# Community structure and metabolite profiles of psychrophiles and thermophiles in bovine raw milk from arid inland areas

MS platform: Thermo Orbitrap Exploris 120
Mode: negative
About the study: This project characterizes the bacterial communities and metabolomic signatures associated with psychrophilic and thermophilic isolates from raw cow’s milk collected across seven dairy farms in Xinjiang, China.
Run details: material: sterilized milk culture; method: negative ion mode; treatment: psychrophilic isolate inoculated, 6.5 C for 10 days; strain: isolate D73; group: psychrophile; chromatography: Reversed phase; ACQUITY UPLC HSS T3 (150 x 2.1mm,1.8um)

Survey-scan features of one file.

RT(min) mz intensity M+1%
6.85 861.6927 1.1e5 -
6.86 582.3812 1.4e5 -
6.86 712.9899 1.1e5 -
6.86 699.9819 1.4e5 -
6.87 715.5130 1.7e5 -
6.87 615.3255 1.4e5 -
6.87 623.4540 1.4e5 -
6.87 549.3580 1.3e5 -
6.87 597.1567 1.2e5 -
6.87 860.6900 1.6e5 -
6.87 446.2242 1.6e5 -
6.87 812.3411 1.5e5 -
6.87 662.1444 1.4e5 -
6.87 736.4842 1.2e5 -
6.87 410.2468 1.0e5 -
6.87 704.5290 1.0e5 -
6.87 835.6191 1.8e5 -
6.87 295.2647 1.7e5 -
6.87 698.4831 1.7e5 -
6.87 676.4973 1.6e5 -
6.87 693.2514 1.4e5 -
6.87 604.3952 1.4e5 -
6.87 577.4493 1.4e5 -
6.87 381.3375 1.4e5 -
6.87 755.6968 1.3e5 -
6.87 728.5280 1.3e5 -
6.87 347.0112 1.2e5 -
6.87 848.6508 1.2e5 -
6.87 439.4161 1.2e5 -
6.87 449.1352 1.1e5 -
6.88 928.6897 1.9e5 -
6.88 477.3252 1.8e5 -
6.88 872.6728 1.6e5 -
6.88 980.7621 1.5e5 -
6.89 698.5949 1.7e5 -
6.89 886.5538 1.7e5 77
6.89 876.5062 1.6e5 -
6.89 605.4482 1.5e5 -
6.89 813.3375 1.3e5 -
6.89 172.9581 1.3e5 -
6.89 533.3161 1.2e5 -
6.89 648.0934 1.1e5 -
6.89 519.4105 1.1e5 -
6.89 499.0722 1.1e5 -
6.89 263.2019 1.0e5 -
6.89 722.5081 1.0e5 -
6.89 769.5150 9.7e4 -
6.89 803.5652 1.7e5 -
6.89 719.3542 1.3e5 -
6.89 621.2732 1.2e5 -
6.89 662.2781 1.2e5 -
6.90 356.3255 2.0e5 -
6.90 701.6138 1.8e5 -
6.90 757.5727 1.7e5 -
6.90 835.5333 1.7e5 -
6.90 861.6933 1.5e5 -
6.90 657.1212 1.4e5 -
6.90 451.3102 1.3e5 -
6.90 903.5905 1.3e5 -
6.90 612.1158 1.1e5 -
6.90 754.5452 1.0e5 -
6.90 641.2009 1.6e5 -
6.90 207.0512 1.3e5 -
6.90 575.1096 1.3e5 -
6.91 374.2915 1.6e5 -
6.91 294.1797 1.8e5 -
6.91 755.6966 1.4e5 -
6.92 439.2133 1.8e5 -
6.92 708.4920 1.8e5 -
6.92 371.2234 1.7e5 -
6.92 447.0647 1.5e5 -
6.92 795.5962 1.2e5 -
6.92 576.4315 1.8e5 -
6.92 693.4737 1.6e5 -
6.92 771.5206 1.5e5 -
6.92 740.5241 1.5e5 -
6.92 884.5434 1.3e5 -
6.92 410.2057 1.1e5 -
6.93 724.6110 1.4e5 -
6.93 712.4875 1.9e5 -
6.93 862.5544 1.6e5 -
6.93 395.2591 1.3e5 -
6.93 986.7577 1.1e5 -
6.93 132.9237 1.1e5 -
6.94 688.3566 2.0e5 -
6.94 465.3413 1.9e5 -
6.94 524.3338 1.8e5 -
6.94 733.3605 9.8e4 -
6.94 629.5195 1.6e5 -
6.94 699.9818 1.6e5 -
6.94 649.0899 1.2e5 -
6.94 569.3665 1.2e5 -
6.95 611.1155 1.9e5 -
6.95 700.1697 1.8e5 -
6.95 396.3930 1.7e5 -
6.95 545.4619 1.6e5 -
6.95 597.1570 1.4e5 -
6.95 870.5632 1.2e5 -
6.95 538.4120 1.2e5 -
6.95 213.1861 1.2e5 -
6.95 582.8823 9.4e4 -
6.95 784.5958 1.5e5 -
6.95 411.3846 9.7e4 -
6.95 349.2413 9.1e4 -
6.96 311.1691 1.5e5 -
6.96 333.2650 1.5e5 -
6.96 703.5286 1.4e5 -
6.96 763.5772 1.3e5 -
6.96 930.7004 1.2e5 -
6.96 698.3883 1.2e5 -
6.96 583.1207 1.9e5 -
6.96 715.5127 1.8e5 -
6.96 787.5549 1.6e5 -
6.96 735.9821 1.5e5 -
6.96 325.2178 1.4e5 -
6.96 674.3979 1.3e5 -
6.96 575.1102 1.2e5 -
6.96 476.3470 1.2e5 -
6.96 796.5958 1.1e5 -
6.97 705.5034 1.4e5 -
6.97 657.1209 1.0e5 -
6.97 835.5334 1.6e5 -
6.97 801.5720 1.6e5 -
6.97 885.6860 1.5e5 -
6.97 483.3292 1.5e5 -
6.97 765.4706 1.3e5 -
6.97 943.5689 1.3e5 -
6.97 878.5581 1.3e5 -
6.97 368.9768 1.3e5 -
6.97 585.2990 1.3e5 -
6.97 470.2140 1.2e5 -
6.97 799.5579 1.1e5 -
6.97 683.5070 1.1e5 -
6.97 749.5330 9.9e4 -
6.97 693.4749 1.5e5 -
6.97 703.4928 1.5e5 -
6.97 605.2690 1.1e5 -
6.98 862.5535 1.5e5 73
6.98 439.1054 1.3e5 -
6.98 622.1918 1.3e5 -
6.98 112.9858 1.2e5 -
6.98 160.9357 1.1e5 -
6.98 576.1862 1.6e5 -
6.98 560.4367 1.5e5 -
6.98 722.5080 1.3e5 -
6.98 134.8656 1.1e5 -
6.99 728.5282 1.6e5 -
6.99 239.0674 8.3e4 -
7.00 368.2809 1.4e5 -
7.00 897.5637 1.3e5 -
7.00 347.0114 1.1e5 -
7.00 442.2867 1.0e5 -
7.00 447.0839 1.5e5 -
7.00 662.1444 1.4e5 -
7.00 497.0750 1.3e5 -
7.00 624.4313 1.3e5 -
7.00 597.1571 1.1e5 -
7.01 256.2367 1.0e5 -
7.01 698.4845 1.6e5 -
7.01 580.3401 1.5e5 -
7.01 814.5599 1.5e5 -
7.01 467.4478 1.4e5 -
7.01 887.5629 1.0e5 -
7.02 661.4917 1.7e5 -
7.02 713.6142 1.5e5 -
7.02 462.0989 1.4e5 -
7.02 773.0981 1.3e5 -
7.02 917.1961 1.1e5 -
7.02 616.5430 1.3e5 -
7.03 397.2022 1.8e5 -
7.03 775.5466 1.7e5 -
7.03 865.5903 1.5e5 -
7.03 284.2680 1.3e5 -
7.03 674.3978 1.2e5 -
7.03 958.7425 1.2e5 -
7.03 762.5344 1.1e5 -
7.03 770.5219 1.1e5 -
7.03 609.5585 1.1e5 -
7.03 100.9612 9.6e4 -
7.03 648.4916 1.9e5 -
7.03 886.5536 1.6e5 -
7.03 943.5691 1.3e5 -
7.03 944.5704 1.3e5 -
7.03 213.9640 1.3e5 -
7.03 586.4526 1.2e5 -
7.03 405.0896 1.2e5 -
7.03 611.1622 8.8e4 -
7.04 479.3570 1.9e5 -
7.04 621.2741 1.8e5 -
7.04 705.5036 1.3e5 -
7.04 464.1273 1.1e5 -
7.04 410.2468 1.1e5 -
7.04 983.7334 1.6e5 -
7.04 433.2631 1.5e5 -
7.04 822.5777 1.2e5 -
7.04 910.1234 1.1e5 -
7.04 514.2699 1.1e5 -
7.05 827.1605 1.2e5 -
7.05 688.6024 1.1e5 -
7.05 763.5778 1.6e5 -
